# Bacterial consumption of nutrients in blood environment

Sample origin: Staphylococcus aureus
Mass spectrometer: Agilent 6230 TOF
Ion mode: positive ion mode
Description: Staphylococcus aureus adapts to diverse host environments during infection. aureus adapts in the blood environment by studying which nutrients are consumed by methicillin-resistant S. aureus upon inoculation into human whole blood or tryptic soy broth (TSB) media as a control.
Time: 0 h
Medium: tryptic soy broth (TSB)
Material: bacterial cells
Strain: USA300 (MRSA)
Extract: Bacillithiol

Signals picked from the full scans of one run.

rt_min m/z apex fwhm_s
15.41 61.007 4.5e4 12
15.56 127.043 4.0e4 137
15.71 141.093 4.5e4 141
15.73 231.109 4.2e4 452
15.78 127.040 5.3e4 14
16.03 127.042 4.3e4 7
16.14 127.035 4.2e4 11
16.18 146.110 6.7e4 8
16.31 199.012 3.7e4 373
16.34 127.041 4.5e4 26
16.84 195.063 5.8e4 297
17.24 127.035 4.3e4 10
17.34 127.042 4.4e4 37
17.34 195.097 4.3e4 44
17.49 195.097 4.3e4 22
17.58 146.110 7.1e4 37
17.64 127.035 4.3e4 16
17.71 106.086 9.1e4 7
17.83 127.035 4.4e4 10
18.04 127.041 4.5e4 19
18.13 106.086 8.8e4 4
18.34 127.035 4.5e4 12
18.41 106.086 8.9e4 6
18.48 146.110 7.1e4 11
18.54 106.085 8.9e4 18
18.71 127.034 4.3e4 8
18.86 127.041 4.6e4 18
19.08 127.034 4.4e4 13
19.09 127.041 4.4e4 10
19.13 269.119 5.6e4 18
19.24 127.035 4.7e4 8
19.29 106.087 8.7e4 10
19.54 146.110 7.5e4 29
19.69 106.087 9.0e4 27
20.12 106.086 8.8e4 20
20.27 195.097 4.6e4 232
20.42 146.110 7.4e4 41
20.59 127.035 4.4e4 13
20.69 269.120 5.2e4 12
20.72 127.042 4.4e4 15
